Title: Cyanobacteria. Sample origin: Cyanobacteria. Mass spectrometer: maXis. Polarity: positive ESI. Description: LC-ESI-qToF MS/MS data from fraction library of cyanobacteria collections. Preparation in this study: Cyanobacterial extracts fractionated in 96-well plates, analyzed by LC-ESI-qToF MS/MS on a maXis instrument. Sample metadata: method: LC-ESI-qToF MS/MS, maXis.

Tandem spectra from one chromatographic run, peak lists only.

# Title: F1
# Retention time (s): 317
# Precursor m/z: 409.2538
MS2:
240.132: 11;
255.122: 10;
269.132: 9;
281.135: 46;
321.165: 100;
322.170: 15;
391.243: 28;
392.257: 14;
407.238: 10;
409.254: 60

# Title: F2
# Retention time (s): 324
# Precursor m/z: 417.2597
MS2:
113.092: 6;
125.100: 7;
145.060: 6;
263.121: 7;
271.126: 8;
319.686: 6;
380.224: 9;
399.225: 8;
415.243: 24;
417.260: 100

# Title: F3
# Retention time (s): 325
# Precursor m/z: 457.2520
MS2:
131.083: 14;
143.082: 9;
161.105: 25;
173.132: 100;
174.135: 17;
178.134: 13;
185.134: 20;
249.110: 10;
340.366: 8;
457.255: 17

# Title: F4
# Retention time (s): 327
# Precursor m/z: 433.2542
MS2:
263.124: 26;
303.157: 9;
304.163: 96;
305.170: 18;
333.166: 11;
345.166: 100;
346.169: 18;
415.245: 24;
416.249: 10;
433.255: 81

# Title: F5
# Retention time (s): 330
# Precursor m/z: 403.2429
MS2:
105.071: 5;
127.085: 4;
199.154: 4;
301.227: 4;
336.253: 5;
337.121: 5;
375.176: 5;
401.227: 6;
401.294: 4;
403.244: 100

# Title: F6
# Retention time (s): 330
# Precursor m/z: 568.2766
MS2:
149.110: 10;
289.133: 8;
319.111: 8;
340.219: 8;
345.163: 9;
361.240: 9;
446.169: 11;
458.243: 9;
558.836: 8;
568.278: 100

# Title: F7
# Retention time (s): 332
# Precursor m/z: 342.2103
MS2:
137.059: 27;
138.062: 9;
175.111: 15;
250.188: 11;
274.163: 8;
277.179: 100;
278.182: 61;
323.199: 19;
324.199: 13;
342.211: 26

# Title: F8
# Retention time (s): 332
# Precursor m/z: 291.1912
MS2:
141.068: 8;
149.096: 6;
203.139: 6;
219.172: 9;
247.115: 6;
272.195: 6;
275.198: 7;
289.139: 6;
289.177: 9;
291.192: 100

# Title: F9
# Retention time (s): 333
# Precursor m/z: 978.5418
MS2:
344.942: 9;
393.183: 9;
416.216: 8;
433.245: 10;
461.697: 9;
534.126: 8;
551.254: 9;
568.275: 100;
569.282: 66;
570.281: 11

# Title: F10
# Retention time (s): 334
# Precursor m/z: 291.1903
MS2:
133.103: 11;
145.160: 10;
165.091: 10;
183.118: 14;
219.136: 11;
219.174: 11;
260.081: 13;
275.200: 27;
289.178: 12;
291.190: 100

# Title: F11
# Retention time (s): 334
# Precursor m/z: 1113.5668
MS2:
280.093: 4;
314.193: 4;
463.310: 4;
479.284: 4;
568.277: 100;
569.282: 27;
570.284: 11;
571.278: 4;
768.127: 3;
1113.564: 6

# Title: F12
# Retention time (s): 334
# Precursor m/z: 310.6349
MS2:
109.102: 14;
133.100: 20;
169.124: 16;
177.129: 19;
207.098: 30;
223.130: 15;
229.078: 14;
275.197: 43;
293.210: 100;
294.218: 22

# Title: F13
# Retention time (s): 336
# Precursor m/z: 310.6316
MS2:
108.088: 10;
133.103: 10;
151.107: 12;
213.085: 12;
247.202: 12;
268.925: 10;
275.200: 14;
291.194: 17;
293.210: 100;
294.213: 28

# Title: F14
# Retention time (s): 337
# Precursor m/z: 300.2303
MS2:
123.114: 9;
133.100: 11;
159.115: 13;
160.117: 10;
173.131: 7;
181.102: 6;
215.139: 7;
242.194: 9;
283.204: 9;
300.232: 100

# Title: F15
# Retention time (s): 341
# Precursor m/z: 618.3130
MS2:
318.242: 13;
319.236: 4;
321.069: 4;
340.223: 4;
386.190: 11;
438.203: 4;
439.185: 4;
452.216: 6;
453.216: 4;
618.312: 100

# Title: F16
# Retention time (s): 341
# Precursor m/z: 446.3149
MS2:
157.104: 13;
178.131: 13;
241.196: 59;
241.244: 10;
242.198: 17;
280.107: 13;
353.258: 10;
377.267: 9;
425.124: 9;
446.315: 100

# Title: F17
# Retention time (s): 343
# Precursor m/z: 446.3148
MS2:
133.078: 6;
143.084: 8;
157.099: 16;
161.106: 11;
178.130: 13;
179.137: 7;
241.193: 57;
242.198: 10;
308.137: 7;
446.316: 100

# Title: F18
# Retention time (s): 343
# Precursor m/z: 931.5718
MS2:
133.110: 2;
365.170: 2;
506.824: 2;
593.086: 3;
618.314: 100;
618.449: 3;
619.316: 41;
619.556: 2;
620.317: 17;
621.319: 2

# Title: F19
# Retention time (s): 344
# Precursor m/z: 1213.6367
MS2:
374.171: 3;
556.228: 2;
598.338: 2;
615.790: 3;
617.991: 3;
618.313: 100;
619.317: 60;
620.317: 11;
621.317: 5;
621.557: 2

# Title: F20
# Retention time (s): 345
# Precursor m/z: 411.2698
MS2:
169.047: 20;
178.145: 15;
224.120: 13;
268.166: 31;
283.147: 15;
309.162: 21;
364.272: 15;
370.891: 13;
371.162: 17;
411.269: 100

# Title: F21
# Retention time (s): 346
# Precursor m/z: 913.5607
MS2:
315.221: 15;
369.129: 5;
375.246: 5;
455.237: 6;
522.794: 5;
596.319: 6;
618.313: 100;
619.319: 38;
620.328: 8;
621.340: 6

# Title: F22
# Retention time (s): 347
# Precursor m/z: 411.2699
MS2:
156.035: 12;
169.046: 12;
267.157: 5;
268.162: 14;
283.148: 6;
297.166: 7;
309.168: 6;
393.261: 10;
409.308: 5;
411.271: 100

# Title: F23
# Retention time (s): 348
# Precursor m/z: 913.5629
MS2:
169.015: 5;
254.082: 5;
359.684: 5;
570.286: 5;
618.315: 100;
619.318: 28;
620.316: 11;
621.381: 6;
629.064: 8;
631.061: 5

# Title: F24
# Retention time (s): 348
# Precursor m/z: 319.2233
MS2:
145.067: 10;
147.116: 9;
179.142: 8;
188.156: 9;
273.221: 20;
300.210: 9;
301.213: 27;
302.219: 10;
317.202: 9;
319.224: 100

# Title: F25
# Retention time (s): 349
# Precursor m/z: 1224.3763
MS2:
593.078: 13;
594.083: 5;
595.076: 5;
618.313: 100;
619.316: 43;
620.318: 8;
629.056: 19;
630.062: 5;
631.055: 17;
632.054: 5

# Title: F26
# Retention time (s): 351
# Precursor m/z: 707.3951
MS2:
387.222: 27;
393.206: 34;
393.264: 38;
411.268: 21;
412.281: 24;
548.303: 25;
608.322: 20;
647.373: 33;
648.375: 29;
707.396: 100

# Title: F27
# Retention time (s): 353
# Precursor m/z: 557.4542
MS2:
117.065: 14;
153.086: 12;
213.155: 11;
242.282: 18;
243.284: 17;
392.063: 11;
521.438: 12;
522.432: 15;
539.445: 12;
557.455: 100

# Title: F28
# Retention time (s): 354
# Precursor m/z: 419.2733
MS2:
245.113: 8;
319.227: 24;
320.226: 13;
335.187: 13;
349.181: 8;
353.199: 9;
416.251: 9;
417.218: 18;
417.259: 90;
419.276: 100

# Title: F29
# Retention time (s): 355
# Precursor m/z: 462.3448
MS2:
111.114: 8;
133.101: 26;
161.105: 18;
192.141: 8;
232.086: 11;
239.079: 8;
459.266: 14;
460.304: 9;
460.337: 17;
462.347: 100

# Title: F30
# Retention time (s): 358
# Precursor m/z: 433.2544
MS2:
224.099: 7;
253.107: 9;
265.102: 100;
266.106: 15;
266.147: 7;
305.135: 9;
307.146: 10;
347.181: 10;
415.239: 9;
433.253: 28

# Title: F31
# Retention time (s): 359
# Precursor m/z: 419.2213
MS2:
229.116: 1;
231.097: 2;
245.112: 2;
249.096: 1;
389.209: 1;
390.211: 2;
401.260: 2;
417.216: 6;
417.256: 6;
419.221: 100

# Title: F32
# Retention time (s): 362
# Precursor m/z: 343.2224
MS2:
174.143: 3;
187.033: 3;
274.123: 3;
303.231: 4;
305.191: 3;
323.194: 3;
325.211: 20;
326.222: 7;
341.209: 16;
343.224: 100

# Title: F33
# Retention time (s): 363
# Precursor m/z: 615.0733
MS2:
199.086: 31;
295.151: 30;
343.220: 37;
416.781: 30;
450.109: 100;
452.221: 47;
535.106: 40;
579.105: 36;
582.093: 35;
615.076: 95

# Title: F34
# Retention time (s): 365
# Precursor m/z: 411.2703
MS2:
156.038: 5;
169.046: 2;
229.139: 2;
269.133: 2;
281.135: 77;
282.137: 16;
283.138: 3;
343.222: 2;
393.260: 6;
411.271: 100

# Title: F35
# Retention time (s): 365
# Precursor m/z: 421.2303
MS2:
141.088: 6;
209.048: 6;
341.214: 8;
343.226: 21;
344.233: 7;
389.214: 7;
403.199: 7;
419.220: 32;
419.275: 51;
421.231: 100

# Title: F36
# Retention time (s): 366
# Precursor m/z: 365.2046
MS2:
133.064: 11;
159.076: 21;
175.010: 11;
183.118: 11;
222.983: 11;
231.107: 12;
237.030: 12;
269.111: 14;
356.186: 13;
365.201: 100

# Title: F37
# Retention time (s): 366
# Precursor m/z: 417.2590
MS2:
133.102: 32;
165.012: 32;
217.119: 34;
317.187: 44;
341.197: 37;
343.222: 52;
389.203: 39;
414.273: 35;
415.246: 66;
417.260: 100

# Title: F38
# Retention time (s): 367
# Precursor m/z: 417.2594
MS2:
192.055: 48;
202.125: 45;
213.093: 50;
231.143: 47;
285.156: 46;
321.145: 55;
342.072: 46;
355.269: 47;
359.185: 46;
417.263: 100

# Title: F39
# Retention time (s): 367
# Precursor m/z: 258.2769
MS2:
121.101: 9;
145.081: 11;
148.062: 10;
177.163: 16;
195.101: 10;
216.107: 15;
218.029: 9;
218.933: 10;
256.304: 9;
258.279: 100

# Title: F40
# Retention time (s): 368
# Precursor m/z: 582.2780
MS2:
214.139: 9;
236.124: 31;
237.126: 6;
309.123: 9;
369.144: 7;
370.144: 5;
471.188: 6;
522.256: 8;
524.248: 6;
582.279: 100

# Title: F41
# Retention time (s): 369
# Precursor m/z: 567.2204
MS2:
165.962: 6;
353.227: 5;
392.828: 4;
430.909: 4;
466.189: 5;
483.131: 5;
531.342: 4;
534.673: 4;
565.223: 100;
567.221: 93

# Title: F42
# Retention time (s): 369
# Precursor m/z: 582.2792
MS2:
214.143: 2;
236.124: 19;
237.129: 3;
369.144: 3;
409.172: 5;
470.196: 2;
522.257: 6;
523.258: 3;
524.252: 2;
582.280: 100

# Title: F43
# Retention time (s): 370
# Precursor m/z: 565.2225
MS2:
168.137: 3;
183.034: 2;
214.140: 6;
215.146: 7;
255.130: 3;
277.226: 2;
502.284: 4;
503.280: 3;
563.201: 3;
565.224: 100

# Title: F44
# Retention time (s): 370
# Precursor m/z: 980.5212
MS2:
236.126: 4;
411.277: 3;
421.229: 11;
469.194: 3;
522.259: 10;
523.260: 3;
582.279: 100;
583.284: 32;
584.278: 39;
585.283: 13

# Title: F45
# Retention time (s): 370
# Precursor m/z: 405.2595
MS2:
179.071: 15;
291.177: 10;
315.160: 13;
359.261: 11;
385.240: 11;
387.246: 100;
388.251: 47;
389.251: 12;
403.244: 16;
405.258: 54

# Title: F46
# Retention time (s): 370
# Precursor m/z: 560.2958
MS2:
132.101: 16;
168.137: 37;
169.138: 9;
196.133: 8;
214.142: 100;
215.146: 17;
500.276: 46;
501.281: 13;
502.273: 16;
503.274: 10

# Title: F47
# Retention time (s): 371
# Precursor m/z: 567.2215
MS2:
565.226: 91;
567.223: 100

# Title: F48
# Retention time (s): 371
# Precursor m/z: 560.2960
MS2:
168.137: 30;
169.141: 9;
214.143: 100;
215.145: 16;
216.148: 6;
482.261: 6;
500.277: 42;
501.280: 11;
502.274: 13;
542.285: 6

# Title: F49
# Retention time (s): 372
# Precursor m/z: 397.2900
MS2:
254.182: 9;
269.173: 19;
299.161: 15;
303.225: 10;
315.191: 10;
317.207: 80;
318.214: 26;
319.215: 11;
379.284: 10;
397.291: 100

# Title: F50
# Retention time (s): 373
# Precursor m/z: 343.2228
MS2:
163.076: 5;
163.156: 2;
164.103: 2;
274.100: 3;
305.864: 2;
325.212: 10;
326.226: 4;
341.204: 3;
341.265: 3;
343.223: 100

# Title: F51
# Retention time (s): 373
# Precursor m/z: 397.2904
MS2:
98.030: 10;
253.177: 19;
254.183: 22;
283.188: 15;
295.190: 11;
300.158: 11;
317.208: 43;
318.210: 25;
379.278: 23;
397.292: 100

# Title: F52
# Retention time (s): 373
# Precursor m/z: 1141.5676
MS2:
522.259: 2;
582.199: 1;
582.280: 100;
583.282: 23;
584.279: 31;
585.278: 8;
586.287: 2

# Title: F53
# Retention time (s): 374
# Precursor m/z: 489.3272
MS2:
145.103: 6;
149.091: 5;
161.994: 5;
218.153: 6;
334.171: 5;
365.150: 5;
370.201: 5;
411.120: 5;
430.270: 5;
489.328: 100

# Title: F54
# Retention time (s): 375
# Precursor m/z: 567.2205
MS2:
266.157: 3;
277.210: 3;
403.239: 3;
403.291: 3;
484.983: 3;
490.742: 3;
564.346: 3;
565.224: 100;
565.311: 4;
567.223: 78

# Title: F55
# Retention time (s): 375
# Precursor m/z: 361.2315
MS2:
93.073: 12;
155.082: 11;
234.144: 23;
299.192: 13;
303.237: 10;
314.176: 12;
359.177: 15;
359.223: 26;
359.268: 17;
361.231: 100

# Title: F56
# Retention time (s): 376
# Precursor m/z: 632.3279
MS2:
235.091: 9;
289.139: 9;
347.200: 16;
364.178: 9;
390.236: 9;
451.282: 9;
466.223: 14;
467.236: 8;
630.300: 9;
632.328: 100

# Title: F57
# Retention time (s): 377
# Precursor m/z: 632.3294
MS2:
147.085: 11;
245.107: 13;
317.208: 19;
320.253: 12;
339.189: 13;
354.144: 10;
425.139: 9;
466.228: 11;
576.930: 12;
632.329: 100

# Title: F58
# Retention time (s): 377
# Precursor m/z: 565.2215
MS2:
174.029: 8;
189.079: 7;
214.144: 8;
215.147: 7;
233.181: 7;
234.121: 7;
534.240: 7;
563.203: 8;
563.387: 14;
565.222: 100

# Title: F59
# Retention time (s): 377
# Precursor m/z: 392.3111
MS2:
156.092: 10;
212.118: 12;
222.187: 14;
227.130: 12;
293.231: 11;
317.206: 100;
333.166: 17;
355.207: 14;
367.150: 11;
392.309: 36

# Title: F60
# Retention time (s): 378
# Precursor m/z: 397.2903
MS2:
295.187: 83;
296.196: 16;
317.208: 56;
318.214: 19;
341.177: 26;
359.189: 38;
379.281: 14;
394.328: 27;
395.327: 25;
397.292: 100

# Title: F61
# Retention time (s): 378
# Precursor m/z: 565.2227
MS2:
121.038: 10;
231.207: 8;
265.142: 7;
382.179: 8;
391.196: 7;
502.270: 10;
517.147: 8;
563.196: 7;
563.393: 100;
565.223: 81

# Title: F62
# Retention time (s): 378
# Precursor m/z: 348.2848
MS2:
109.060: 10;
147.084: 12;
157.099: 10;
159.121: 12;
172.115: 10;
208.125: 10;
209.132: 10;
314.240: 12;
346.225: 11;
348.286: 100

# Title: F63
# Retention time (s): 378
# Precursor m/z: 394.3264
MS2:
208.094: 7;
255.157: 14;
257.079: 6;
289.251: 8;
295.186: 18;
317.210: 74;
318.209: 14;
334.283: 6;
392.313: 18;
394.327: 100

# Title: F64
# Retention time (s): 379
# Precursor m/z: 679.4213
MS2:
182.028: 25;
341.178: 98;
342.181: 25;
343.225: 47;
344.221: 19;
359.189: 100;
360.192: 21;
377.199: 35;
661.409: 35;
679.421: 66

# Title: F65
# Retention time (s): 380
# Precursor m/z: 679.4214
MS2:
341.177: 100;
342.184: 23;
343.220: 30;
359.189: 89;
360.193: 15;
377.198: 23;
643.401: 8;
661.413: 17;
662.414: 9;
679.420: 39

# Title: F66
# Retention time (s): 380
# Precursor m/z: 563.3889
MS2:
168.137: 3;
214.141: 6;
215.150: 3;
279.228: 2;
500.272: 6;
502.271: 3;
560.267: 2;
560.308: 3;
561.302: 2;
563.391: 100

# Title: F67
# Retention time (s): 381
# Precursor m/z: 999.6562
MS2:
341.179: 62;
342.180: 12;
359.189: 82;
360.193: 18;
365.205: 32;
377.198: 23;
679.423: 100;
680.428: 41;
681.427: 12;
685.441: 9

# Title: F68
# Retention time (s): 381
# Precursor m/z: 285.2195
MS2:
129.069: 12;
131.087: 21;
145.099: 16;
171.113: 11;
173.094: 11;
183.111: 16;
187.107: 12;
187.146: 14;
267.217: 18;
285.220: 100

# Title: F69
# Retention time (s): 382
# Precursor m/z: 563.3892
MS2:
100.080: 4;
168.135: 11;
199.109: 4;
209.152: 4;
214.104: 5;
214.142: 6;
343.214: 5;
487.266: 4;
561.387: 7;
563.390: 100

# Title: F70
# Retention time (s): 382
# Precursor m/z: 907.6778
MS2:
107.080: 18;
175.141: 17;
199.112: 18;
303.231: 33;
307.208: 21;
365.198: 19;
394.325: 17;
582.276: 28;
890.670: 20;
907.681: 100

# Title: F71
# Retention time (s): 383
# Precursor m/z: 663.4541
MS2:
325.213: 6;
341.208: 12;
342.212: 3;
343.225: 100;
344.227: 23;
345.230: 3

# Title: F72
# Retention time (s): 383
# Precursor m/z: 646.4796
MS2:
119.085: 13;
173.094: 16;
304.238: 18;
324.228: 26;
341.207: 19;
342.215: 13;
343.221: 60;
344.232: 24;
605.456: 27;
646.484: 100

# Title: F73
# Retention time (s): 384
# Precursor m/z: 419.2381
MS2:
219.096: 55;
273.145: 14;
274.146: 17;
317.206: 12;
331.151: 13;
332.159: 14;
341.203: 11;
343.225: 100;
344.226: 17;
417.261: 27

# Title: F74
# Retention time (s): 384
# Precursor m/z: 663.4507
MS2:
325.210: 9;
341.208: 21;
341.266: 2;
342.213: 4;
343.224: 100;
344.227: 26;
345.230: 3;
381.195: 2;
476.296: 2;
649.426: 2

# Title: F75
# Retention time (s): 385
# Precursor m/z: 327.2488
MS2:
115.054: 7;
133.066: 7;
185.035: 7;
219.068: 7;
224.057: 6;
274.918: 6;
279.228: 7;
281.097: 6;
298.092: 7;
327.249: 100

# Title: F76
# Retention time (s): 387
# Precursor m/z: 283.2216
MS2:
109.102: 6;
143.083: 6;
170.074: 6;
197.136: 6;
205.162: 6;
208.134: 5;
250.106: 8;
262.175: 5;
266.145: 6;
283.223: 100

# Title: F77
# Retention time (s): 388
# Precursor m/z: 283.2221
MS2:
110.979: 4;
171.116: 4;
209.164: 4;
215.203: 4;
230.040: 4;
233.224: 5;
238.033: 4;
239.094: 4;
249.122: 4;
283.223: 100

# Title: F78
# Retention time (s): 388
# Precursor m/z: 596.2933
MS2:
236.123: 21;
237.127: 8;
283.224: 10;
362.194: 9;
365.198: 8;
422.222: 12;
423.192: 15;
483.220: 8;
536.276: 27;
596.294: 100

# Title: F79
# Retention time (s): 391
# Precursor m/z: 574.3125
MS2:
132.108: 12;
168.137: 14;
169.130: 10;
214.142: 100;
377.671: 11;
496.277: 11;
499.174: 11;
514.293: 43;
515.297: 17;
516.296: 25

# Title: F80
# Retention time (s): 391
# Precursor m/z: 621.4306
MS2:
153.049: 9;
193.080: 10;
217.043: 9;
341.268: 11;
343.137: 8;
343.226: 10;
346.268: 9;
374.113: 8;
549.302: 8;
621.429: 100

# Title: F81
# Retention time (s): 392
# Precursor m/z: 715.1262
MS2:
292.060: 21;
341.264: 23;
410.080: 51;
412.073: 30;
413.072: 34;
635.178: 24;
679.152: 87;
680.159: 38;
681.155: 66;
715.127: 100

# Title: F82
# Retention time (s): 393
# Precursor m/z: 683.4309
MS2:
284.112: 9;
320.259: 9;
341.265: 10;
343.230: 12;
344.237: 15;
361.234: 24;
365.210: 21;
661.400: 10;
681.387: 9;
683.434: 100

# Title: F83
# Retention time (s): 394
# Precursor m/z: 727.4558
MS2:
157.012: 4;
282.100: 4;
343.226: 4;
367.197: 4;
375.245: 5;
384.213: 4;
401.215: 4;
665.261: 5;
667.268: 6;
727.460: 100

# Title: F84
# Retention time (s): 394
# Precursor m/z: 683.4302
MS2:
108.042: 7;
343.223: 16;
345.230: 7;
359.191: 9;
361.234: 13;
362.243: 7;
365.206: 18;
589.347: 8;
681.430: 7;
683.435: 100

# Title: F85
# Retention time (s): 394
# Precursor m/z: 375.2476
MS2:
220.057: 8;
235.113: 8;
237.095: 8;
237.128: 9;
265.255: 10;
327.175: 8;
361.241: 8;
373.222: 8;
373.283: 10;
375.248: 100

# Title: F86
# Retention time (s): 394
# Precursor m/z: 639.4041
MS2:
111.086: 7;
279.219: 7;
317.203: 12;
318.215: 8;
341.171: 10;
365.219: 11;
451.359: 8;
553.286: 7;
583.303: 9;
639.405: 100

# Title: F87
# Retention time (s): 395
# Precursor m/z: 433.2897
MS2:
187.071: 32;
211.040: 14;
219.030: 13;
225.077: 15;
262.101: 13;
375.209: 20;
388.207: 13;
431.197: 14;
431.266: 17;
433.292: 100

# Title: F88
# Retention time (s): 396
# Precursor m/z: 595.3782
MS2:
115.054: 9;
236.128: 16;
243.124: 14;
244.144: 11;
317.207: 14;
319.221: 12;
331.168: 9;
409.294: 8;
509.258: 11;
595.382: 100

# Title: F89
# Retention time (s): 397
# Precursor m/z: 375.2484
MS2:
161.133: 6;
163.120: 6;
165.073: 6;
227.178: 6;
301.141: 15;
357.136: 6;
372.002: 6;
373.172: 9;
373.232: 8;
375.250: 100

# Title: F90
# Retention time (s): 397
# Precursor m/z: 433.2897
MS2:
187.072: 29;
188.071: 12;
209.069: 8;
211.038: 12;
265.091: 8;
285.082: 8;
351.188: 8;
365.203: 12;
431.155: 13;
433.291: 100

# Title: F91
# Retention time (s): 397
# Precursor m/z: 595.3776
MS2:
123.112: 8;
134.094: 12;
180.101: 8;
236.124: 17;
290.179: 8;
301.141: 18;
317.210: 12;
319.110: 8;
509.304: 15;
595.379: 100

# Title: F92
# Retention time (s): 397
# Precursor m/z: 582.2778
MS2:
96.104: 2;
236.121: 4;
263.134: 3;
301.141: 100;
302.142: 35;
303.148: 5;
305.170: 3;
522.268: 3;
579.239: 26;
580.243: 13

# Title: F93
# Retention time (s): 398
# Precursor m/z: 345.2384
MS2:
233.121: 3;
301.133: 3;
302.144: 5;
325.217: 6;
326.216: 4;
327.227: 19;
342.271: 6;
343.224: 33;
343.269: 6;
345.239: 100

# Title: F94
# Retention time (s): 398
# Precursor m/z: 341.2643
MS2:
135.117: 1;
217.166: 1;
243.919: 1;
301.141: 11;
302.147: 3;
307.125: 1;
309.169: 2;
325.210: 6;
327.657: 3;
341.266: 100

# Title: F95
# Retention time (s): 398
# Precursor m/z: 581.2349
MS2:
301.140: 100;
302.142: 24;
303.145: 3;
309.172: 2;
319.148: 3;
417.235: 2;
438.119: 4;
440.122: 6;
579.240: 53;
581.238: 67

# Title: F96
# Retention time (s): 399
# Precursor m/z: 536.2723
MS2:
214.147: 11;
236.123: 10;
246.156: 13;
249.106: 17;
345.201: 10;
417.240: 9;
429.068: 9;
533.294: 12;
534.283: 10;
536.276: 100

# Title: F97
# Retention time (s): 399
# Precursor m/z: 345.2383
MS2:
201.094: 2;
241.212: 3;
301.146: 2;
325.214: 8;
327.230: 12;
328.232: 5;
342.271: 3;
343.223: 37;
343.267: 7;
345.240: 100

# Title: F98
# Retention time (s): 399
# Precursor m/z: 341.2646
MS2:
131.074: 2;
226.086: 1;
239.171: 2;
301.141: 2;
306.247: 2;
325.212: 2;
327.653: 2;
328.148: 2;
332.209: 2;
341.266: 100

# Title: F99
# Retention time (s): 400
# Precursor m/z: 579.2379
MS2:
153.051: 2;
287.187: 3;
301.138: 30;
302.142: 5;
305.250: 2;
438.135: 2;
439.125: 3;
440.122: 3;
577.254: 3;
579.239: 100

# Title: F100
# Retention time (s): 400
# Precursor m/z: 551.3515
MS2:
159.061: 6;
165.020: 6;
254.142: 6;
303.141: 6;
367.155: 6;
401.244: 6;
410.265: 6;
472.105: 6;
549.204: 8;
551.356: 100
